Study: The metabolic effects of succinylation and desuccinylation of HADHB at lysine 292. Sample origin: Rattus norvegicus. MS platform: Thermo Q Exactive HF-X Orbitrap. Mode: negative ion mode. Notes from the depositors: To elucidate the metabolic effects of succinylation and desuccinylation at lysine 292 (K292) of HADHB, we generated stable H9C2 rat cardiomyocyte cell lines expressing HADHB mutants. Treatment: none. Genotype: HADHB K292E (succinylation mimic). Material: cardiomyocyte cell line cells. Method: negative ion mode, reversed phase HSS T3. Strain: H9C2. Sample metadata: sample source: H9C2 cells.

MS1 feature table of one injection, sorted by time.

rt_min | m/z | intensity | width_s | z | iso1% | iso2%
1.37 | 192.0327 | 1.0e6 | 17 | - | - | -
1.37 | 187.1073 | 9.5e5 | 7 | - | - | -
1.37 | 407.9637 | 6.6e5 | 4 | - | - | -
1.37 | 213.1487 | 6.3e5 | 9 | - | - | -
1.37 | 392.1200 | 6.2e5 | 11 | - | - | -
1.37 | 271.9992 | 6.1e5 | 8 | - | - | -
1.37 | 248.8632 | 4.7e5 | 12 | - | - | -
1.37 | 121.0383 | 4.6e5 | 10 | - | - | -
1.37 | 122.0312 | 4.2e5 | 7 | - | - | -
1.39 | 137.0345 | 2.0e6 | 9 | - | - | -
1.39 | 450.2332 | 1.3e6 | 4 | - | - | -
1.39 | 209.0598 | 1.0e6 | 14 | - | - | -
1.39 | 96.7187 | 6.0e5 | 23 | - | - | -
1.40 | 159.0287 | 1.0e6 | 18 | - | - | -
1.40 | 157.0757 | 6.5e5 | 6 | - | - | -
1.40 | 457.1568 | 6.4e5 | 9 | - | - | -
1.40 | 259.9702 | 6.2e5 | 25 | - | - | -
1.40 | 245.1140 | 6.1e5 | 13 | - | - | -
1.40 | 179.9751 | 5.6e5 | 10 | - | - | -
1.40 | 292.8278 | 5.0e5 | 8 | - | - | -
1.40 | 274.8399 | 4.8e5 | 4 | - | - | -
1.40 | 253.2165 | 4.6e5 | 6 | - | - | -
1.40 | 115.0582 | 4.3e5 | 7 | - | - | -
1.40 | 216.8806 | 4.2e5 | 7 | - | - | -
1.41 | 103.0389 | 5.5e6 | 16 | - | - | -
1.41 | 283.0676 | 5.3e6 | 6 | 1 | 15 | -
1.41 | 90.0265 | 1.9e6 | 46 | - | - | -
1.42 | 554.8239 | 8.0e5 | 4 | - | - | -
1.42 | 242.0794 | 7.8e5 | 25 | - | - | -
1.42 | 654.2699 | 6.0e5 | 4 | - | - | -
1.42 | 110.0347 | 5.4e5 | 6 | - | - | -
1.42 | 608.0742 | 4.1e5 | 7 | - | - | -
1.44 | 97.0285 | 8.0e5 | 38 | - | - | -
1.44 | 625.9483 | 6.4e5 | 17 | - | - | -
1.44 | 96.9527 | 5.7e5 | 7 | - | - | -
1.44 | 310.8639 | 5.0e5 | 7 | - | - | -
1.44 | 261.0537 | 4.7e5 | 9 | - | - | -
1.44 | 129.0373 | 4.4e5 | 6 | - | - | -
1.45 | 236.9309 | 1.9e6 | 17 | - | - | -
1.45 | 197.8070 | 9.8e5 | 17 | - | - | -
